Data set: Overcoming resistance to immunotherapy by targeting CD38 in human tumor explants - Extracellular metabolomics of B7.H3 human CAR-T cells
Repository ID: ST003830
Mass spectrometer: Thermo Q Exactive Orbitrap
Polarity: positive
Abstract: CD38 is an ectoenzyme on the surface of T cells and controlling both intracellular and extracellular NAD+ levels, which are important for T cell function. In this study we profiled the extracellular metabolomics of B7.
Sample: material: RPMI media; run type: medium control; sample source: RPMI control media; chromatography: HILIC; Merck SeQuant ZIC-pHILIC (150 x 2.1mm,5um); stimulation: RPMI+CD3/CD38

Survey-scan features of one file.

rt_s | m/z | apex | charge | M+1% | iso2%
528 | 208.097 | 4.3e5 | - | - | -
528 | 232.044 | 4.1e5 | - | - | -
528 | 236.077 | 3.5e5 | - | - | -
529 | 219.134 | 2.5e6 | - | - | -
529 | 391.053 | 1.9e6 | - | - | -
529 | 178.086 | 1.6e6 | - | - | -
529 | 607.060 | 1.1e6 | - | - | -
529 | 488.179 | 8.9e5 | - | - | -
529 | 214.144 | 7.5e5 | - | - | -
529 | 554.057 | 7.3e5 | - | - | -
529 | 189.985 | 5.5e5 | - | - | -
529 | 319.133 | 5.4e5 | - | - | -
530 | 105.104 | 3.5e6 | - | - | -
530 | 282.064 | 2.7e6 | - | - | -
530 | 216.098 | 9.8e5 | - | - | -
530 | 304.046 | 9.1e5 | - | - | -
530 | 234.097 | 8.0e5 | - | - | -
530 | 289.041 | 7.1e5 | - | - | -
530 | 79.450 | 4.9e5 | - | - | -
530 | 110.102 | 3.8e5 | - | - | -
531 | 719.058 | 3.6e6 | - | - | -
531 | 310.113 | 3.1e6 | - | - | -
531 | 132.059 | 3.0e6 | - | - | -
531 | 332.095 | 2.8e6 | - | - | -
531 | 707.075 | 2.0e6 | - | - | -
531 | 179.041 | 1.8e6 | - | - | -
531 | 714.065 | 1.5e6 | - | - | -
531 | 156.091 | 8.2e5 | - | - | -
531 | 266.109 | 7.2e5 | - | - | -
531 | 550.064 | 7.1e5 | - | - | -
531 | 79.229 | 6.8e5 | - | - | -
531 | 156.061 | 6.6e5 | - | - | -
531 | 124.040 | 5.6e5 | - | - | -
531 | 113.035 | 4.2e5 | - | - | -
532 | 133.063 | 3.0e6 | - | - | -
532 | 111.068 | 2.2e6 | - | - | -
532 | 104.102 | 2.1e6 | - | - | -
532 | 84.044 | 1.9e6 | - | - | -
532 | 156.066 | 1.9e6 | - | - | -
532 | 292.103 | 1.6e6 | - | - | -
532 | 552.061 | 1.4e6 | - | - | -
532 | 495.063 | 1.3e6 | - | - | -
532 | 660.064 | 1.2e6 | - | - | -
532 | 721.055 | 1.1e6 | - | - | -
532 | 79.228 | 6.8e5 | - | - | -
532 | 79.451 | 6.2e5 | - | - | -
532 | 79.007 | 5.9e5 | - | - | -
532 | 172.072 | 5.9e5 | - | - | -
532 | 79.006 | 5.6e5 | - | - | -
532 | 603.066 | 5.2e5 | - | - | -
532 | 344.041 | 5.2e5 | - | - | -
532 | 354.077 | 5.0e5 | - | - | -
532 | 551.062 | 5.0e5 | - | - | -
532 | 91.736 | 4.4e5 | - | - | -
533 | 393.050 | 2.5e6 | - | - | -
533 | 342.044 | 2.0e6 | - | - | -
533 | 291.160 | 2.0e6 | - | - | -
533 | 503.051 | 1.9e6 | - | - | -
533 | 285.047 | 1.9e6 | - | - | -
533 | 442.060 | 1.8e6 | - | - | -
533 | 82.053 | 1.8e6 | - | - | -
533 | 138.066 | 1.5e6 | - | - | -
533 | 220.118 | 1.3e6 | - | - | -
533 | 287.044 | 1.3e6 | - | - | -
533 | 78.067 | 1.2e6 | - | - | -
533 | 204.098 | 1.1e6 | - | - | -
533 | 605.063 | 1.0e6 | - | - | -
533 | 181.038 | 9.9e5 | - | - | -
533 | 395.048 | 9.6e5 | - | - | -
533 | 146.044 | 9.3e5 | - | - | -
533 | 200.041 | 7.0e5 | - | - | -
533 | 72.056 | 6.8e5 | - | - | -
533 | 149.071 | 6.7e5 | - | - | -
533 | 143.082 | 6.3e5 | - | - | -
533 | 121.063 | 5.3e5 | - | - | -
535 | 166.086 | 3.5e6 | - | - | -
535 | 336.053 | 3.0e6 | - | - | -
535 | 233.077 | 2.5e6 | - | - | -
535 | 163.098 | 2.5e6 | - | - | -
535 | 93.045 | 1.8e6 | - | - | -
535 | 187.069 | 1.6e6 | - | - | -
535 | 104.078 | 1.5e6 | - | - | -
535 | 107.065 | 1.5e6 | - | - | -
535 | 115.050 | 1.2e6 | - | - | -
535 | 81.045 | 1.2e6 | - | - | -
535 | 194.081 | 9.6e5 | - | - | -
535 | 336.088 | 9.5e5 | - | - | -
535 | 658.067 | 8.8e5 | - | - | -
535 | 117.082 | 7.9e5 | - | - | -
535 | 167.092 | 7.6e5 | - | - | -
535 | 194.033 | 7.4e5 | - | - | -
535 | 367.066 | 6.3e5 | - | - | -
535 | 87.079 | 5.4e5 | - | - | -
535 | 161.092 | 5.2e5 | - | - | -
535 | 718.058 | 5.2e5 | - | - | -
535 | 138.055 | 5.2e5 | - | - | -
535 | 87.056 | 4.6e5 | - | - | -
536 | 184.073 | 1.8e6 | - | - | -
536 | 188.128 | 1.0e6 | - | - | -
536 | 255.059 | 8.6e5 | - | - | -
536 | 154.061 | 7.4e5 | - | - | -
536 | 445.163 | 7.4e5 | - | - | -
536 | 215.066 | 6.5e5 | - | - | -
536 | 453.160 | 5.9e5 | - | - | -
537 | 132.057 | 2.7e6 | - | - | -
537 | 446.159 | 2.6e6 | - | - | -
537 | 132.107 | 2.6e6 | - | - | -
537 | 263.146 | 1.7e6 | - | - | -
537 | 184.097 | 1.5e6 | - | - | -
537 | 179.037 | 1.1e6 | - | - | -
537 | 181.097 | 8.1e5 | - | - | -
537 | 259.107 | 6.7e5 | - | - | -
537 | 154.049 | 4.7e5 | - | - | -
538 | 368.136 | 9.0e5 | - | - | -
538 | 139.050 | 9.0e5 | - | - | -
538 | 158.077 | 8.0e5 | - | - | -
538 | 134.083 | 7.8e5 | - | - | -
538 | 308.115 | 5.7e5 | - | - | -
538 | 98.060 | 5.3e5 | - | - | -
538 | 123.055 | 5.1e5 | - | - | -
538 | 230.102 | 5.1e5 | - | - | -
538 | 121.065 | 4.5e5 | - | - | -
538 | 127.050 | 4.2e5 | - | - | -
539 | 112.087 | 3.6e6 | - | - | -
539 | 132.087 | 3.5e6 | - | - | -
539 | 196.064 | 3.2e6 | - | - | -
539 | 85.028 | 2.1e6 | - | - | -
539 | 320.115 | 2.1e6 | - | - | -
539 | 95.060 | 1.5e6 | - | - | -
539 | 211.119 | 1.1e6 | - | - | -
539 | 230.096 | 1.0e6 | - | - | -
539 | 198.088 | 9.4e5 | - | - | -
539 | 280.092 | 8.9e5 | - | - | -
539 | 97.029 | 8.7e5 | - | - | -
539 | 252.108 | 8.2e5 | - | - | -
539 | 118.066 | 7.0e5 | - | - | -
539 | 216.087 | 6.9e5 | - | - | -
539 | 203.067 | 6.0e5 | - | - | -
539 | 168.066 | 5.2e5 | - | - | -
539 | 141.066 | 5.2e5 | - | - | -
539 | 142.087 | 5.0e5 | - | - | -
539 | 392.288 | 4.4e5 | - | - | -
540 | 156.085 | 3.6e6 | - | - | -
540 | 174.076 | 2.9e6 | - | - | -
540 | 132.025 | 2.7e6 | - | - | -
540 | 582.273 | 1.3e6 | - | - | -
540 | 200.092 | 8.0e5 | - | - | -
540 | 319.118 | 7.7e5 | - | - | -
540 | 258.156 | 7.2e5 | - | - | -
540 | 166.090 | 7.1e5 | - | - | -
540 | 499.182 | 6.7e5 | - | - | -
540 | 109.029 | 6.2e5 | - | - | -
540 | 232.118 | 5.8e5 | - | - | -
540 | 100.076 | 4.8e5 | - | - | -
540 | 228.196 | 4.2e5 | - | - | -
540 | 259.091 | 3.7e5 | - | - | -
541 | 190.119 | 1.4e6 | - | - | -
541 | 172.097 | 1.0e6 | - | - | -
541 | 215.103 | 8.9e5 | - | - | -
541 | 131.082 | 5.8e5 | - | - | -
543 | 500.179 | 2.3e6 | 1 | 24 | -
543 | 296.097 | 2.2e6 | - | - | -
543 | 369.088 | 1.2e6 | - | - | -
543 | 458.168 | 8.4e5 | - | - | -
543 | 280.043 | 7.8e5 | - | - | -
543 | 197.092 | 7.4e5 | - | - | -
543 | 239.017 | 7.0e5 | - | - | -
543 | 199.108 | 6.9e5 | - | - | -
543 | 318.080 | 6.5e5 | - | - | -
543 | 371.134 | 6.4e5 | - | - | -
543 | 216.123 | 6.0e5 | - | - | -
543 | 571.165 | 5.6e5 | - | - | -
543 | 202.083 | 5.5e5 | - | - | -
543 | 212.103 | 5.4e5 | - | - | -
543 | 109.076 | 4.8e5 | - | - | -
543 | 331.111 | 3.5e5 | - | - | -
544 | 273.108 | 3.3e6 | - | - | -
544 | 372.131 | 2.7e6 | - | - | -
544 | 377.086 | 1.9e6 | - | - | -
544 | 148.043 | 1.7e6 | - | - | -
544 | 186.076 | 1.3e6 | - | - | -
544 | 237.108 | 9.8e5 | - | - | -
544 | 218.103 | 6.4e5 | - | - | -
544 | 225.087 | 5.9e5 | - | - | -
544 | 304.114 | 4.8e5 | - | - | -
544 | 367.039 | 4.7e5 | - | - | -
544 | 265.057 | 4.7e5 | - | - | -
544 | 198.113 | 3.8e5 | - | - | -
545 | 758.218 | 1.1e6 | - | - | -
545 | 133.074 | 1.0e6 | - | - | -
545 | 376.090 | 6.3e5 | - | - | -
545 | 110.068 | 3.8e5 | - | - | -
545 | 236.113 | 3.8e5 | - | - | -
546 | 229.129 | 2.8e6 | - | - | -
546 | 275.088 | 1.3e6 | - | - | -
546 | 188.092 | 9.8e5 | - | - | -
546 | 419.081 | 7.2e5 | - | - | -
546 | 222.097 | 6.1e5 | - | - | -
546 | 165.095 | 4.7e5 | - | - | -
547 | 177.095 | 3.0e6 | 1 | 9 | -
547 | 319.039 | 2.5e6 | 1 | 11 | -
547 | 302.071 | 2.1e6 | - | - | -
547 | 127.039 | 1.9e6 | - | - | -
547 | 244.079 | 1.7e6 | - | - | -
547 | 406.080 | 1.4e6 | - | - | -
547 | 345.056 | 1.0e6 | - | - | -
547 | 184.046 | 1.0e6 | - | - | -
547 | 188.067 | 9.1e5 | - | - | -
547 | 277.103 | 8.0e5 | - | - | -
547 | 133.105 | 7.5e5 | - | - | -
547 | 284.080 | 6.8e5 | - | - | -
547 | 301.074 | 6.0e5 | - | - | -
547 | 404.157 | 5.8e5 | - | - | -
547 | 281.030 | 5.3e5 | - | - | -
547 | 258.061 | 4.8e5 | - | - | -
547 | 389.167 | 4.7e5 | - | - | -
547 | 194.118 | 4.5e5 | - | - | -
547 | 430.109 | 4.5e5 | - | - | -
547 | 499.090 | 4.0e5 | - | - | -
547 | 566.210 | 3.8e5 | - | - | -
547 | 217.082 | 3.7e5 | - | - | -
548 | 234.077 | 2.6e6 | 1 | 27 | -
548 | 145.050 | 2.5e6 | - | - | -
548 | 759.215 | 2.1e6 | 1 | 29 | -
548 | 165.051 | 1.7e6 | - | - | -
548 | 163.060 | 1.3e6 | - | - | -
548 | 184.108 | 1.2e6 | - | - | -
548 | 166.071 | 9.1e5 | - | - | -
548 | 155.045 | 8.4e5 | - | - | -
548 | 173.056 | 8.0e5 | - | - | -
548 | 242.284 | 7.3e5 | - | - | -
548 | 383.116 | 6.9e5 | - | - | -
548 | 191.067 | 6.2e5 | - | - | -
548 | 494.080 | 6.2e5 | - | - | -
548 | 208.082 | 5.8e5 | - | - | -
548 | 221.063 | 5.7e5 | - | - | -
548 | 323.000 | 5.5e5 | - | - | -
548 | 555.223 | 4.3e5 | - | - | -
548 | 250.092 | 4.3e5 | - | - | -
548 | 218.114 | 4.0e5 | - | - | -
548 | 293.134 | 4.0e5 | - | - | -
548 | 487.090 | 3.9e5 | - | - | -
548 | 449.061 | 3.7e5 | - | - | -
548 | 238.092 | 3.7e5 | - | - | -
548 | 315.088 | 3.7e5 | - | - | -
548 | 219.027 | 3.5e5 | - | - | -
549 | 323.095 | 2.1e6 | - | - | -
549 | 148.061 | 1.9e6 | - | - | -
549 | 495.076 | 1.2e6 | - | - | -
549 | 306.030 | 1.1e6 | - | - | -
549 | 367.150 | 6.7e5 | - | - | -
549 | 143.019 | 6.7e5 | - | - | -
549 | 333.099 | 5.3e5 | - | - | -
549 | 482.135 | 5.3e5 | - | - | -
549 | 675.138 | 5.0e5 | - | - | -
549 | 950.931 | 4.9e5 | - | - | -
549 | 196.107 | 3.8e5 | - | - | -
551 | 149.023 | 6.9e5 | - | - | -
551 | 345.077 | 5.8e5 | - | - | -
551 | 198.076 | 5.7e5 | - | - | -
551 | 202.217 | 5.6e5 | - | - | -
551 | 250.051 | 4.9e5 | - | - | -
551 | 143.082 | 3.6e5 | - | - | -
552 | 515.190 | 1.8e6 | - | - | -
552 | 579.152 | 1.3e6 | 1 | 28 | -
552 | 160.108 | 1.1e6 | - | - | -
552 | 170.081 | 1.0e6 | - | - | -
552 | 286.151 | 1.0e6 | - | - | -
552 | 189.124 | 7.7e5 | - | - | -
552 | 469.080 | 6.4e5 | - | - | -
552 | 124.025 | 5.2e5 | - | - | -
553 | 152.032 | 3.5e6 | - | - | -
553 | 578.155 | 7.8e5 | - | - | -
553 | 349.109 | 7.7e5 | - | - | -
554 | 185.033 | 3.1e6 | - | - | -
554 | 357.108 | 3.1e6 | - | - | -
554 | 302.135 | 1.6e6 | - | - | -
554 | 297.131 | 5.9e5 | - | - | -
555 | 147.029 | 3.3e6 | - | - | -
555 | 147.122 | 1.7e6 | - | - | -
555 | 166.098 | 9.2e5 | - | - | -
555 | 337.109 | 5.0e5 | - | - | -
556 | 130.011 | 2.9e6 | - | - | -
556 | 191.041 | 2.0e6 | - | - | -
556 | 130.087 | 1.4e6 | - | - | -
556 | 147.088 | 1.4e6 | - | - | -
556 | 130.059 | 1.2e6 | - | - | -
556 | 337.097 | 1.1e6 | - | - | -
556 | 211.108 | 7.1e5 | - | - | -
556 | 373.082 | 4.9e5 | - | - | -
557 | 315.115 | 2.7e6 | 1 | 18 | -
557 | 130.033 | 2.0e6 | - | - | -
557 | 130.066 | 1.7e6 | - | - | -
557 | 107.060 | 4.7e5 | - | - | -
559 | 140.071 | 2.6e6 | - | - | -
559 | 461.184 | 1.5e6 | - | - | -
559 | 210.073 | 1.5e6 | - | - | -
559 | 134.118 | 9.9e5 | - | - | -
559 | 85.052 | 8.8e5 | - | - | -
559 | 250.112 | 6.7e5 | - | - | -
559 | 82.065 | 5.5e5 | - | - | -
559 | 91.735 | 4.6e5 | - | - | -
560 | 112.039 | 1.4e6 | - | - | -
560 | 277.103 | 1.0e6 | - | - | -
560 | 112.076 | 8.8e5 | - | - | -
560 | 212.101 | 7.1e5 | - | - | -
560 | 103.087 | 6.1e5 | - | - | -
561 | 157.097 | 1.8e6 | - | - | -
561 | 152.071 | 8.5e5 | - | - | -
561 | 315.128 | 6.5e5 | - | - | -
561 | 129.055 | 6.0e5 | - | - | -
562 | 201.124 | 1.1e6 | - | - | -
562 | 293.145 | 1.1e6 | - | - | -
562 | 358.164 | 9.0e5 | - | - | -
562 | 167.082 | 8.8e5 | - | - | -
562 | 269.062 | 8.3e5 | - | - | -
562 | 80.050 | 7.6e5 | - | - | -
562 | 153.066 | 7.6e5 | - | - | -
562 | 187.108 | 6.1e5 | - | - | -
563 | 147.030 | 3.4e6 | - | - | -
563 | 190.119 | 3.0e6 | - | - | -
563 | 130.011 | 3.0e6 | - | - | -
563 | 147.126 | 2.1e6 | - | - | -
563 | 110.060 | 1.9e6 | - | - | -
563 | 173.092 | 1.5e6 | - | - | -
563 | 259.093 | 1.2e6 | - | - | -
563 | 290.085 | 1.1e6 | - | - | -
563 | 130.040 | 1.1e6 | - | - | -
563 | 317.096 | 1.0e6 | - | - | -
563 | 139.087 | 1.0e6 | - | - | -
563 | 130.063 | 9.4e5 | - | - | -
563 | 199.108 | 7.6e5 | - | - | -
564 | 295.114 | 2.8e6 | 1 | 23 | -
564 | 74.060 | 2.0e6 | - | - | -
564 | 169.097 | 8.5e5 | - | - | -
564 | 301.099 | 8.3e5 | - | - | -
564 | 127.087 | 6.5e5 | - | - | -
564 | 381.080 | 5.6e5 | - | - | -
564 | 123.055 | 4.9e5 | - | - | -
566 | 130.058 | 2.7e6 | - | - | -
566 | 100.076 | 3.6e5 | - | - | -
567 | 111.044 | 8.4e5 | - | - | -
567 | 950.709 | 4.8e5 | - | - | -
568 | 196.057 | 7.9e5 | - | - | -
568 | 70.029 | 5.9e5 | - | - | -
568 | 193.097 | 5.2e5 | - | - | -
568 | 72.081 | 4.9e5 | - | - | -
568 | 171.017 | 3.9e5 | - | - | -
569 | 88.039 | 2.2e6 | - | - | -
569 | 157.061 | 1.0e6 | - | - | -
569 | 261.145 | 9.5e5 | - | - | -
570 | 74.024 | 1.4e6 | - | - | -
570 | 134.058 | 1.2e6 | - | - | -
570 | 287.084 | 9.2e5 | - | - | -
570 | 445.093 | 8.5e5 | - | - | -
570 | 232.082 | 7.1e5 | - | - | -
570 | 290.123 | 3.6e5 | - | - | -
571 | 177.025 | 1.5e6 | - | - | -
571 | 133.056 | 1.1e6 | - | - | -
571 | 143.082 | 6.6e5 | - | - | -
571 | 129.074 | 5.1e5 | - | - | -
571 | 309.066 | 4.3e5 | - | - | -
571 | 245.161 | 4.2e5 | - | - | -
572 | 231.098 | 1.5e6 | - | - | -
572 | 219.134 | 9.1e5 | - | - | -
572 | 138.055 | 5.2e5 | - | - | -
572 | 233.124 | 4.8e5 | - | - | -
572 | 204.134 | 4.1e5 | - | - | -
572 | 342.103 | 4.0e5 | - | - | -
572 | 285.069 | 3.9e5 | - | - | -
572 | 214.071 | 3.8e5 | - | - | -
572 | 879.357 | 3.8e5 | - | - | -
572 | 109.076 | 3.8e5 | - | - | -
574 | 263.087 | 3.0e6 | 1 | 12 | -
574 | 876.882 | 1.3e6 | 2 | 86 | -
574 | 87.044 | 3.9e5 | - | - | -
574 | 154.086 | 3.9e5 | - | - | -
575 | 868.368 | 1.9e6 | 2 | 90 | -
575 | 173.092 | 1.8e6 | - | - | -
575 | 181.109 | 6.9e5 | - | - | -
575 | 227.103 | 5.4e5 | - | - | -
575 | 119.090 | 4.5e5 | - | - | -
575 | 254.114 | 4.4e5 | - | - | -
575 | 179.082 | 4.2e5 | - | - | -
575 | 323.084 | 4.0e5 | - | - | -
576 | 161.129 | 3.3e6 | 1 | 9 | -
576 | 126.055 | 2.6e6 | - | - | -
576 | 106.050 | 2.5e6 | - | - | -
576 | 249.096 | 1.4e6 | - | - | -
576 | 189.087 | 6.3e5 | - | - | -
576 | 307.104 | 4.8e5 | - | - | -
576 | 198.076 | 4.7e5 | - | - | -
577 | 123.040 | 2.8e6 | - | - | -
577 | 191.066 | 1.7e6 | - | - | -
577 | 210.088 | 1.6e6 | - | - | -
577 | 124.087 | 1.5e6 | - | - | -
577 | 299.135 | 8.1e5 | - | - | -
577 | 228.111 | 6.6e5 | - | - | -
577 | 144.077 | 6.5e5 | - | - | -
577 | 288.119 | 4.6e5 | - | - | -
